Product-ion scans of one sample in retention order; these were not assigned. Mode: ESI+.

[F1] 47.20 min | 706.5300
mz,intensity
124.9993,32
184.0729,999
185.0764,242
186.0771,110

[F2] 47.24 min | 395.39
mz,intensity
109.1023,79
111.1317,55
125.1102,79
143.1130,77
149.1234,68
167.1719,101
339.3999,117
359.4209,228
377.4107,999
378.4058,144

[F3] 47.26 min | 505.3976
mz,intensity
223.1739,62
445.5015,55
447.3629,54
448.4392,77
449.4311,135
459.4836,64
469.5303,74
473.4614,81
486.9249,98
487.5551,999

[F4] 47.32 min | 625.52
mz,intensity
203.1605,32
267.2863,35
269.2193,88
339.3015,999
340.0389,29
343.2712,27
569.3011,131
607.6539,76
608.3680,113

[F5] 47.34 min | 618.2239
mz,intensity
308.2793,95
558.6901,133
559.5327,126
560.5679,112
561.4979,118
562.4221,111
581.6165,92
599.5967,811
600.6262,999
601.5819,189

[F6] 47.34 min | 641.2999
mz,intensity
95.0847,37
109.1003,36
123.1158,33
161.8585,27
227.1982,35
328.3571,39
340.0026,51
473.2811,102
529.3425,836
585.4049,999

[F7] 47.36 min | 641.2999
mz,intensity
267.2905,53
339.9853,34
355.3445,56
529.5179,83
582.9294,24
583.6559,33
585.4420,999
622.6388,33
623.6559,247
624.5078,152

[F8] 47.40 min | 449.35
mz,intensity
85.0863,344
99.0652,242
141.0966,774
142.1023,676
289.1345,412
290.1794,887
291.1494,999
308.2143,240
309.1726,319
431.4495,644

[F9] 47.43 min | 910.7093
mz,intensity
227.2020,42
255.2311,74
283.0183,999
283.2624,107
284.0219,170
311.2936,68
341.3037,52
342.3081,46
628.5364,109
650.5190,141

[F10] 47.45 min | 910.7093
mz,intensity
255.2239,46
283.1414,350
284.0146,58
628.6329,72
629.6006,56
649.4725,185
650.5790,999
651.5870,564
892.7373,44
893.7881,84

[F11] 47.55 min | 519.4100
mz,intensity
151.1920,69
193.2422,32
459.5258,45
461.5464,35
462.7431,44
463.4164,252
474.4960,81
483.5616,61
501.5241,999
502.4751,67

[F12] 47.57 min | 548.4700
mz,intensity
210.2535,105
308.3256,117
457.3313,263
473.3879,77
476.5093,71
493.2882,261
502.5274,75
512.5361,131
530.4668,999
531.4132,567

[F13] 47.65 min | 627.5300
mz,intensity
203.1506,34
269.1998,68
314.3252,43
339.3259,107
340.3940,107
341.3016,999
343.2330,21
609.6570,27

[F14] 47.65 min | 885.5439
mz,intensity
184.0728,158
269.2254,81
283.0183,999
287.2364,125
295.2599,63
309.2757,147
339.2885,201
343.2619,144
603.5292,247
625.5161,688

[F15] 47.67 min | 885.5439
mz,intensity
269.2768,22
283.1024,50
339.3372,40
343.3391,34
581.2402,23
603.4608,26
625.5872,999
867.7836,51
868.7524,23

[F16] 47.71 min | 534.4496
mz,intensity
191.1782,45
328.3777,117
458.7008,41
474.4863,93
476.5408,60
479.2693,185
498.5424,85
502.4417,61
516.4579,999
517.4047,243

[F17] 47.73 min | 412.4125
mz,intensity
100.0751,74
146.0811,71
301.1402,162
326.3403,123
338.3774,217
352.3936,90
382.4043,104
393.4284,80
394.4030,999
412.4165,599

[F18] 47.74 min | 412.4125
mz,intensity
123.1460,97
167.1536,105
338.3600,120
352.4349,52
359.3279,103
366.4529,84
367.3322,43
377.3687,768
394.4262,999
395.3609,494

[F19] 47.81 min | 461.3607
mz,intensity
85.1163,564
99.1142,647
141.0655,999
149.0417,110
155.1252,652
191.1204,141
289.0791,907
303.1435,863
307.1340,677
321.2140,678

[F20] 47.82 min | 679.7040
mz,intensity
140.1430,69
166.1584,27
184.0729,999
185.0765,201
186.0770,41
258.1696,28
340.3557,935
366.3353,30
423.3205,148
540.4235,28

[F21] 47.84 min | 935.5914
mz,intensity
133.0863,103
184.0724,90
281.2457,150
283.0183,999
309.2774,432
417.7762,53
653.5481,126
675.5269,140
746.4535,100
858.1610,54

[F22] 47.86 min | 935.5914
mz,intensity
283.1098,229
307.3274,119
309.2769,286
653.6445,149
675.6361,999
676.6704,128
848.6704,253
905.9515,173
917.9509,310
918.9044,156

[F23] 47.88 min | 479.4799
mz,intensity
109.0994,312
111.1427,270
123.0878,351
125.1287,336
151.1384,419
165.1680,234
193.1968,355
443.4706,361
461.5169,945
462.4132,999

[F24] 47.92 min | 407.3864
mz,intensity
95.0850,456
109.1007,807
113.0592,999
123.1164,804
127.0750,333
137.0958,357
137.1321,653
151.1477,639
155.1064,364
407.3869,383

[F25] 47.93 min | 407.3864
mz,intensity
225.1834,259
239.2198,231
253.2760,232
267.2497,313
281.2686,300
295.2347,231
309.2760,213
323.3254,333
337.3420,206
389.4076,999

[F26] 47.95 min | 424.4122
mz,intensity
284.3567,94
312.3495,69
365.4247,132
367.4366,69
368.2683,249
369.1755,280
388.4684,86
392.4444,74
406.4473,999
407.4317,959

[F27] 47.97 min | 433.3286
mz,intensity
127.0956,683
141.1412,799
148.9982,367
275.1026,999
289.1020,945
293.3291,272
307.2172,284
321.1698,91
415.4573,629
416.3227,96

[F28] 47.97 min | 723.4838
mz,intensity
133.0850,34
146.9814,128
184.0727,579
185.0766,128
186.0769,53
309.2781,107
393.3814,27
419.3973,43
540.4733,999
664.4645,391

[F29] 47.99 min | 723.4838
mz,intensity
183.9905,63
309.2747,43
540.5194,52
647.5748,37
663.8378,72
664.5303,999
665.5473,77
704.8182,54
705.6181,159
706.5155,109

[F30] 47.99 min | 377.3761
mz,intensity
95.0849,418
97.1006,448
109.1007,890
111.1163,342
121.1007,423
123.1164,999
125.0955,429
137.1321,403
149.1320,430
302.1852,331

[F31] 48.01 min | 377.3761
mz,intensity
109.0919,170
121.1277,84
123.1130,199
137.1697,101
149.1445,139
167.1693,394
177.1606,105
191.1928,304
233.2570,90
359.3795,999

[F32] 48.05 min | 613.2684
mz,intensity
239.2096,343
339.9536,162
595.2480,101
596.2341,999

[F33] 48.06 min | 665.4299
mz,intensity
419.3983,304
433.4134,150
479.2339,140
497.2407,341
533.4658,225
535.2954,458
553.3015,310
591.3583,727
609.3653,117
647.4202,999

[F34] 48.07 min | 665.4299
mz,intensity
553.3488,24
591.3729,103
609.3326,367
647.4736,999

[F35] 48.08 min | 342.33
mz,intensity
282.3147,999

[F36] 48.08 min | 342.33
mz,intensity
282.3658,999

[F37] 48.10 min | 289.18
mz,intensity
163.1269,167
165.1094,157
177.2043,236
205.2564,193
227.1328,175
233.1305,262
254.0299,171
261.3068,315
271.2024,999
272.1317,308

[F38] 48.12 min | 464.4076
mz,intensity
123.0801,79
137.0959,34
138.0911,500
141.0907,58
179.1063,74
196.1329,52
324.3253,999
366.3356,88
446.3972,46
464.4084,234

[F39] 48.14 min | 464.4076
mz,intensity
123.0545,150
138.0838,92
179.1068,90
196.1309,47
268.3046,49
324.3786,999
366.3474,54
388.3723,40
446.3969,642
447.3910,100

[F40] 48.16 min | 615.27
mz,intensity
239.2003,209
240.2258,75
241.2581,84
339.9027,31
341.2961,64
342.0941,100
597.0756,89
598.1794,999

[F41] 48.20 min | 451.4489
mz,intensity
109.1077,110
123.1106,152
125.1008,91
137.1516,79
151.1645,177
165.1429,86
193.2018,111
415.4719,185
433.4001,999
434.4748,126

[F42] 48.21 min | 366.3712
mz,intensity
95.0850,58
97.1007,95
109.1007,64
111.1164,68
114.0909,59
135.1165,56
149.1319,55
331.3350,157
349.3457,180
366.3742,999

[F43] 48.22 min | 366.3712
mz,intensity
198.2378,42
212.2396,44
240.2160,78
254.2581,60
268.2473,88
282.2704,94
296.3622,77
331.3725,405
348.3656,105
349.3675,999

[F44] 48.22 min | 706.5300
mz,intensity
124.9996,37
184.0730,999
185.0765,235
186.0773,105

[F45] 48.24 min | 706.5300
mz,intensity
184.0710,999
185.0476,240
186.0552,116
651.5803,28
688.6329,51
689.6007,22

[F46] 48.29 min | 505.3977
mz,intensity
295.3623,50
319.3232,42
377.4249,54
445.5171,41
447.3402,97
448.4539,42
449.4485,108
459.4041,89
487.5204,999
488.5714,210

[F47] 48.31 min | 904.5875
mz,intensity
227.2169,246
228.2326,138
495.2712,264
551.3927,999
817.9403,119
846.7422,164
868.8714,129
881.3917,100
886.7322,337
887.7144,390

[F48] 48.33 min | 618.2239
mz,intensity
341.3497,71
529.6124,76
558.5856,85
560.6110,128
561.3771,111
572.5532,92
582.5562,125
599.5616,999
600.5862,937
601.4231,166

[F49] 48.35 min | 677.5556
mz,intensity
184.0569,999
565.4614,24
603.4545,24
621.4294,122
659.7023,125

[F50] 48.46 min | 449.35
mz,intensity
85.0933,333
141.1227,847
142.0983,589
289.1737,440
290.1527,819
291.1250,999
308.1801,222
309.1878,357
391.3624,259
431.4072,970

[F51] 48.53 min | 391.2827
mz,intensity
123.1068,27
149.0140,999
167.1201,205
191.2294,22
205.2121,24
261.1770,155
279.1242,994
335.2017,66
372.6720,26
373.4334,175

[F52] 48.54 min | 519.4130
mz,intensity
363.0473,97
419.2948,71
459.4739,57
463.2388,812
473.5274,53
474.5524,139
477.4503,54
483.4672,91
501.4915,999
502.4819,97

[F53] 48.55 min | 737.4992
mz,intensity
184.0730,530
185.0761,49
199.1689,60
227.2000,999
228.2034,510
255.2313,943
256.2347,597
281.2465,64
283.2620,56
309.2782,84

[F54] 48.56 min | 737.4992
mz,intensity
184.1214,83
227.2001,725
228.1568,139
255.2506,999
256.2203,208
283.2604,91
552.6688,123
596.5898,100
661.5587,38
719.6936,99

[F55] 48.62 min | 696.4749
mz,intensity
184.0724,245
511.2576,220
527.2551,456
528.2567,999
536.3006,392
567.3227,267
584.3199,883
592.3636,525
640.3812,293
648.4230,254

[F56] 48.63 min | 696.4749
mz,intensity
639.5728,30
640.5021,162
648.5419,216
679.4777,999
680.1425,22

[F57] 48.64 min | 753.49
mz,intensity
146.9814,999
184.0727,980
185.0764,100
309.2767,125
439.2195,64
547.4707,96
548.4735,338
569.4510,137
570.4558,350
635.2388,52

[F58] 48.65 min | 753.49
mz,intensity
184.0820,62
379.3783,110
570.5574,105
692.7839,73
693.6365,374
694.5383,999
706.6734,59
735.1452,69
735.7572,173
736.4948,160

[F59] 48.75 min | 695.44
mz,intensity
184.0729,999
185.0764,379
186.0768,292
527.2535,642
535.2956,225
583.3159,752
591.3578,342
639.3779,333
647.4210,222
695.4356,92

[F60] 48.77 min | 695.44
mz,intensity
184.1318,20
565.3386,34
583.3229,93
621.3455,77
639.3870,673
647.4438,999
661.5056,22
677.5060,108

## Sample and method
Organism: Homo sapiens
MS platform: LTQ Orbitrap Velos
Study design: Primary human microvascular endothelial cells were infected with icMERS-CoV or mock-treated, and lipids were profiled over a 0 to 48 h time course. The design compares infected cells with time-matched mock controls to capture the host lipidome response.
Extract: MPLEx chloroform phase (lipids)
Time: 48 h
Material: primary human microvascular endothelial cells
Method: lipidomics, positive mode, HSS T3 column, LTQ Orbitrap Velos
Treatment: mock infection
Title: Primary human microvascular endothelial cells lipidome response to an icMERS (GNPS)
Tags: omics, lipidomics, MERS-CoV
